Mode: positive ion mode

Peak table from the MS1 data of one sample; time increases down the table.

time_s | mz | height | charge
497 | 228.196 | 2.9e1 | -
497 | 313.902 | 1.3e1 | -
497 | 102.960 | 1.0e1 | -
498 | 113.017 | 9.1e0 | -
498 | 171.965 | 6.1e0 | -
499 | 186.983 | 4.4e1 | -
499 | 159.965 | 1.8e1 | -
499 | 155.970 | 1.1e1 | -
499 | 153.127 | 9.1e0 | -
501 | 142.988 | 2.4e1 | -
501 | 144.963 | 1.2e1 | -
501 | 108.904 | 4.1e0 | -
502 | 102.008 | 9.1e0 | -
502 | 133.928 | 7.1e0 | -
503 | 118.965 | 1.4e1 | -
503 | 281.046 | 1.3e1 | -
503 | 155.965 | 9.9e0 | -
504 | 243.881 | 3.5e1 | -
504 | 111.968 | 1.7e1 | -
504 | 267.897 | 9.4e0 | -
504 | 256.846 | 9.1e0 | -
505 | 154.967 | 3.7e1 | -
505 | 189.927 | 1.8e1 | -
505 | 116.964 | 1.8e1 | -
505 | 245.878 | 1.7e1 | -
506 | 183.926 | 1.3e1 | -
507 | 147.936 | 3.1e1 | -
507 | 181.123 | 2.8e1 | -
507 | 108.962 | 2.7e1 | -
507 | 391.280 | 1.4e1 | -
507 | 171.150 | 8.0e0 | -
508 | 109.513 | 9.4e0 | -
509 | 195.990 | 5.1e0 | -
510 | 153.126 | 1.3e1 | -
511 | 297.087 | 1.8e1 | -
511 | 265.864 | 1.4e1 | -
512 | 112.957 | 2.8e1 | -
513 | 111.519 | 2.0e1 | -
513 | 267.898 | 1.6e1 | -
513 | 161.969 | 9.1e0 | -
514 | 245.882 | 1.6e1 | -
514 | 252.856 | 1.4e1 | -
514 | 146.958 | 1.1e1 | -
515 | 223.064 | 4.2e1 | -
515 | 187.921 | 4.1e1 | -
515 | 515.174 | 9.1e0 | -
516 | 158.002 | 1.7e1 | -
516 | 102.948 | 9.1e0 | -
517 | 189.926 | 1.6e1 | -
517 | 149.933 | 1.4e1 | -
517 | 297.080 | 1.3e1 | -
518 | 100.186 | 9.1e0 | -
518 | 133.926 | 5.1e0 | -
519 | 108.962 | 2.3e1 | -
519 | 156.985 | 2.3e1 | -
519 | 320.242 | 9.1e0 | -
520 | 119.958 | 2.1e1 | -
520 | 161.969 | 9.1e0 | -
521 | 182.964 | 2.8e1 | -
521 | 124.957 | 2.1e1 | -
521 | 147.929 | 2.0e1 | -
521 | 199.177 | 6.1e0 | -
522 | 185.922 | 3.2e1 | -
522 | 100.376 | 8.3e0 | -
522 | 202.421 | 6.1e0 | -
523 | 182.961 | 4.0e1 | -
523 | 243.884 | 3.9e1 | -
523 | 178.989 | 2.3e1 | -
523 | 244.880 | 1.2e1 | -
523 | 274.872 | 9.1e0 | -
524 | 187.925 | 4.0e1 | -
524 | 103.961 | 1.1e1 | -
524 | 131.974 | 5.1e0 | -
525 | 181.927 | 2.3e1 | -
525 | 100.150 | 1.2e1 | -
525 | 223.987 | 1.1e1 | -
527 | 189.928 | 1.4e1 | -
527 | 291.891 | 1.1e1 | -
527 | 153.127 | 9.2e0 | -
527 | 106.910 | 7.1e0 | -
529 | 301.861 | 1.1e1 | -
530 | 298.848 | 1.5e1 | -
531 | 184.925 | 2.7e1 | -
531 | 117.931 | 1.3e1 | -
531 | 183.968 | 8.1e0 | -
532 | 182.964 | 3.0e1 | -
532 | 186.921 | 1.9e1 | -
532 | 100.719 | 7.1e0 | -
533 | 155.967 | 1.0e1 | -
533 | 109.515 | 8.1e0 | -
533 | 112.516 | 7.1e0 | -
533 | 195.915 | 6.1e0 | -
534 | 434.152 | 2.3e1 | -
534 | 102.008 | 8.8e0 | -
534 | 102.950 | 7.7e0 | -
535 | 263.897 | 9.1e0 | -
536 | 142.988 | 3.8e1 | -
536 | 125.965 | 3.6e1 | -
536 | 297.078 | 2.0e1 | -
538 | 155.001 | 1.6e1 | -
538 | 179.072 | 9.1e0 | -
539 | 154.967 | 3.7e1 | -
539 | 110.016 | 5.1e0 | -
540 | 243.881 | 2.9e1 | -
540 | 828.398 | 6.1e0 | -
541 | 112.955 | 2.4e1 | -
541 | 118.957 | 1.4e1 | -
541 | 106.907 | 1.2e1 | -
541 | 200.999 | 6.3e0 | -
542 | 149.933 | 2.2e1 | -
542 | 113.017 | 1.1e1 | -
543 | 222.053 | 3.1e1 | -
543 | 102.089 | 1.8e1 | -
543 | 251.019 | 1.3e1 | -
543 | 155.966 | 1.2e1 | -
543 | 370.168 | 1.0e1 | -
544 | 434.149 | 2.0e1 | -
544 | 147.066 | 1.9e1 | -
544 | 313.903 | 1.5e1 | -
545 | 100.958 | 2.8e1 | -
545 | 385.163 | 2.2e1 | -
545 | 425.126 | 2.0e1 | -
545 | 306.884 | 1.3e1 | -
545 | 117.932 | 1.2e1 | -
545 | 304.852 | 1.0e1 | -
545 | 248.867 | 5.1e0 | -
546 | 482.099 | 2.7e1 | -
546 | 324.041 | 1.7e1 | -
546 | 144.967 | 1.3e1 | -
546 | 149.021 | 1.3e1 | -
546 | 195.992 | 7.1e0 | -
547 | 122.067 | 2.8e1 | -
547 | 178.991 | 2.7e1 | -
547 | 181.925 | 2.2e1 | -
547 | 183.920 | 1.5e1 | -
547 | 391.280 | 1.2e1 | -
547 | 155.005 | 1.2e1 | -
548 | 109.969 | 1.7e1 | -
548 | 211.432 | 1.0e1 | -
549 | 187.925 | 2.9e1 | -
549 | 165.981 | 9.1e0 | -
549 | 106.516 | 7.1e0 | -
550 | 484.088 | 1.0e1 | -
551 | 222.048 | 4.3e1 | -
551 | 589.020 | 3.7e1 | -
551 | 237.008 | 2.3e1 | -
551 | 153.960 | 1.8e1 | -
551 | 356.106 | 1.5e1 | -
551 | 265.100 | 1.3e1 | -
552 | 202.987 | 3.3e1 | -
552 | 487.101 | 3.1e1 | -
552 | 147.063 | 2.3e1 | -
552 | 172.975 | 2.3e1 | -
552 | 321.038 | 2.3e1 | -
552 | 235.020 | 2.2e1 | -
552 | 102.092 | 2.1e1 | -
552 | 185.986 | 2.0e1 | -
552 | 366.035 | 1.8e1 | -
552 | 479.079 | 1.8e1 | -
552 | 513.058 | 1.8e1 | -
552 | 127.038 | 1.4e1 | -
552 | 512.049 | 1.3e1 | -
552 | 129.053 | 1.0e1 | -
552 | 119.049 | 1.0e1 | -
553 | 515.062 | 2.6e1 | -
553 | 425.137 | 2.6e1 | -
553 | 178.988 | 2.5e1 | -
553 | 482.091 | 2.2e1 | -
553 | 324.048 | 2.1e1 | -
553 | 277.179 | 1.8e1 | -
553 | 263.084 | 1.6e1 | -
553 | 490.251 | 1.2e1 | -
553 | 389.954 | 8.5e0 | -
554 | 101.073 | 2.0e1 | -
554 | 110.978 | 1.2e1 | -
554 | 291.880 | 1.0e1 | -
555 | 185.925 | 2.9e1 | -
555 | 153.957 | 1.7e1 | -
555 | 101.134 | 5.1e0 | -
556 | 189.927 | 1.9e1 | -
556 | 118.963 | 9.7e0 | -
557 | 267.891 | 1.6e1 | -
558 | 241.882 | 3.4e1 | -
558 | 156.967 | 1.0e1 | -
559 | 185.983 | 2.4e1 | -
559 | 262.888 | 1.2e1 | -
560 | 158.006 | 1.7e1 | -
560 | 126.966 | 1.7e1 | -
560 | 146.954 | 1.0e1 | -
562 | 154.999 | 1.2e1 | -
562 | 116.977 | 7.7e0 | -
563 | 142.990 | 3.7e1 | -
563 | 297.078 | 1.3e1 | -
564 | 149.935 | 3.1e1 | -
564 | 183.923 | 1.5e1 | -
564 | 303.857 | 1.4e1 | -
564 | 103.961 | 1.3e1 | -
564 | 113.014 | 9.6e0 | -
565 | 245.881 | 3.0e1 | -
565 | 246.878 | 6.1e0 | -
566 | 154.967 | 3.6e1 | -
566 | 112.959 | 2.8e1 | -
566 | 158.001 | 1.3e1 | -
566 | 111.969 | 1.0e1 | -
566 | 236.936 | 6.8e0 | -
567 | 119.958 | 2.0e1 | -
567 | 291.887 | 1.8e1 | -
567 | 109.513 | 1.0e1 | -
567 | 174.959 | 8.1e0 | -
568 | 187.924 | 4.4e1 | -
569 | 181.927 | 2.1e1 | -
569 | 189.922 | 1.4e1 | -
569 | 262.881 | 9.0e0 | -
569 | 161.969 | 7.9e0 | -
570 | 228.263 | 2.2e1 | -
570 | 111.518 | 2.1e1 | -
570 | 100.299 | 7.8e0 | -
571 | 182.964 | 2.9e1 | -
571 | 184.922 | 2.4e1 | -
571 | 181.923 | 2.1e1 | -
571 | 391.278 | 1.2e1 | -
571 | 153.125 | 1.2e1 | -
572 | 102.506 | 2.2e1 | -
572 | 155.003 | 1.8e1 | -
572 | 284.905 | 1.2e1 | -
573 | 185.920 | 3.2e1 | -
575 | 258.886 | 1.8e1 | -
576 | 130.968 | 1.8e1 | -
576 | 306.891 | 1.5e1 | -
576 | 133.932 | 1.2e1 | -
576 | 106.908 | 8.1e0 | -
577 | 153.962 | 2.3e1 | -
579 | 161.973 | 7.3e0 | -
580 | 178.993 | 2.5e1 | -
580 | 171.146 | 1.2e1 | -
580 | 250.862 | 1.0e1 | -
581 | 154.999 | 1.8e1 | -
581 | 155.967 | 1.7e1 | -
581 | 108.515 | 1.7e1 | -
581 | 189.930 | 1.3e1 | -
581 | 102.008 | 1.2e1 | -
581 | 121.956 | 6.1e0 | -
583 | 113.016 | 1.5e1 | -
583 | 186.921 | 1.1e1 | -
583 | 293.878 | 9.1e0 | -
584 | 153.959 | 1.9e1 | -
584 | 297.082 | 1.7e1 | -
584 | 119.956 | 1.3e1 | -
584 | 102.127 | 6.1e0 | -
585 | 112.515 | 1.1e1 | -
585 | 244.884 | 9.1e0 | -
586 | 182.965 | 2.9e1 | -
587 | 125.965 | 3.0e1 | -
587 | 185.922 | 3.0e1 | -
587 | 126.966 | 1.4e1 | -
588 | 158.003 | 1.7e1 | -
589 | 108.962 | 2.3e1 | -
589 | 258.883 | 1.3e1 | -
589 | 142.964 | 1.3e1 | -
590 | 147.935 | 2.6e1 | -
590 | 101.315 | 5.1e0 | -
591 | 112.954 | 2.6e1 | -
591 | 156.990 | 1.5e1 | -
591 | 297.082 | 1.5e1 | -
591 | 267.899 | 1.5e1 | -
591 | 250.855 | 9.1e0 | -
592 | 187.923 | 3.8e1 | -
592 | 100.436 | 1.0e1 | -
592 | 252.858 | 9.9e0 | -
593 | 241.886 | 2.9e1 | -
593 | 111.518 | 2.8e1 | -
593 | 110.980 | 1.3e1 | -
593 | 260.883 | 1.1e1 | -
593 | 444.855 | 5.1e0 | -
594 | 100.206 | 1.3e1 | -
594 | 135.114 | 1.1e1 | -
594 | 118.962 | 1.0e1 | -
594 | 210.184 | 7.1e0 | -
595 | 209.189 | 4.3e1 | -
595 | 112.959 | 2.8e1 | -
595 | 184.921 | 2.6e1 | -
595 | 116.965 | 1.8e1 | -
595 | 102.011 | 9.2e0 | -
596 | 243.884 | 4.1e1 | -
596 | 185.925 | 3.1e1 | -
596 | 130.966 | 2.1e1 | -
596 | 153.126 | 1.9e1 | -
596 | 128.031 | 8.1e0 | -
596 | 133.929 | 5.4e0 | -
597 | 244.878 | 7.9e0 | -
597 | 131.969 | 6.1e0 | -
598 | 181.925 | 2.5e1 | -
598 | 189.930 | 1.6e1 | -
599 | 236.937 | 1.0e1 | -
600 | 100.906 | 9.2e0 | -
600 | 211.428 | 7.3e0 | -
601 | 126.969 | 1.2e1 | -
601 | 250.861 | 1.2e1 | -
601 | 159.962 | 1.0e1 | -
601 | 111.120 | 9.4e0 | -
602 | 182.960 | 3.1e1 | -
603 | 259.898 | 9.1e0 | -
603 | 113.012 | 7.1e0 | -
604 | 111.968 | 1.1e1 | -
604 | 291.892 | 1.1e1 | -
604 | 295.882 | 1.0e1 | -
604 | 102.950 | 6.4e0 | -
605 | 201.006 | 6.6e0 | -
606 | 109.968 | 2.4e1 | -
607 | 241.883 | 3.3e1 | -
607 | 185.922 | 2.2e1 | -
607 | 171.147 | 9.1e0 | -
608 | 140.951 | 4.4e1 | -
608 | 109.512 | 8.1e0 | -
609 | 185.922 | 2.2e1 | -
609 | 124.958 | 1.1e1 | -
610 | 106.906 | 8.7e0 | -
610 | 202.424 | 6.1e0 | -
612 | 108.512 | 1.3e1 | -
612 | 361.309 | 1.1e1 | -
612 | 257.855 | 1.0e1 | -
612 | 236.932 | 8.1e0 | -
612 | 122.102 | 5.1e0 | -
613 | 360.313 | 3.2e1 | -
613 | 121.102 | 2.6e1 | -
613 | 164.985 | 2.1e1 | -
613 | 369.162 | 1.4e1 | -
613 | 284.908 | 1.1e1 | -
613 | 288.252 | 1.1e1 | -
613 | 110.017 | 1.0e1 | -
613 | 100.302 | 6.1e0 | -
614 | 107.085 | 3.3e1 | -
614 | 149.133 | 2.9e1 | -
614 | 182.966 | 2.8e1 | -
614 | 271.081 | 1.0e1 | -
614 | 160.984 | 9.1e0 | -
615 | 417.171 | 3.5e1 | -
615 | 371.169 | 2.2e1 | -
615 | 153.960 | 1.4e1 | -
615 | 109.102 | 1.2e1 | -
615 | 300.865 | 9.1e0 | -
616 | 162.989 | 3.7e1 | -
616 | 417.179 | 3.1e1 | -
616 | 136.119 | 2.0e1 | -
616 | 111.115 | 1.3e1 | -
616 | 313.897 | 1.2e1 | -
617 | 121.099 | 3.3e1 | -
617 | 185.926 | 2.8e1 | -
617 | 165.986 | 1.1e1 | -
618 | 154.968 | 3.4e1 | -
618 | 124.955 | 1.2e1 | -
618 | 103.960 | 1.2e1 | -
618 | 211.427 | 9.1e0 | -
619 | 204.012 | 2.0e1 | -
620 | 209.013 | 2.1e1 | -
620 | 181.923 | 2.0e1 | -
620 | 133.087 | 1.8e1 | -
620 | 415.194 | 1.4e1 | -
620 | 109.969 | 1.3e1 | -
620 | 161.966 | 8.1e0 | -
621 | 254.220 | 2.7e1 | -
621 | 448.360 | 1.6e1 | -
621 | 446.338 | 1.5e1 | -
622 | 187.924 | 3.3e1 | -
622 | 155.002 | 1.2e1 | -
623 | 112.958 | 2.8e1 | -
623 | 461.204 | 2.5e1 | -
623 | 425.279 | 2.3e1 | 1
623 | 101.072 | 1.5e1 | -
623 | 291.881 | 1.3e1 | -
623 | 303.867 | 9.0e0 | -
624 | 135.970 | 2.6e1 | -
624 | 207.016 | 2.5e1 | -
624 | 108.963 | 1.6e1 | -
624 | 429.183 | 1.0e1 | -
624 | 118.967 | 8.1e0 | -
624 | 385.291 | 7.1e0 | -
625 | 186.952 | 3.9e1 | -
625 | 142.991 | 3.3e1 | -
625 | 124.960 | 1.8e1 | -
625 | 281.046 | 1.0e1 | -
625 | 155.007 | 1.0e1 | -
626 | 133.087 | 1.7e1 | -
627 | 111.518 | 1.5e1 | -
629 | 476.266 | 1.3e1 | -
630 | 518.320 | 1.6e1 | -
630 | 101.093 | 1.4e1 | -
631 | 108.515 | 1.8e1 | -
631 | 181.124 | 1.3e1 | -
631 | 110.975 | 1.0e1 | -
631 | 171.150 | 8.1e0 | -
631 | 149.986 | 6.1e0 | -
632 | 187.922 | 2.8e1 | -
632 | 112.961 | 2.6e1 | -
632 | 184.924 | 2.0e1 | -
632 | 158.001 | 1.4e1 | -
632 | 111.969 | 1.1e1 | -
633 | 245.883 | 2.0e1 | -
633 | 128.032 | 1.1e1 | -
633 | 144.961 | 1.1e1 | -
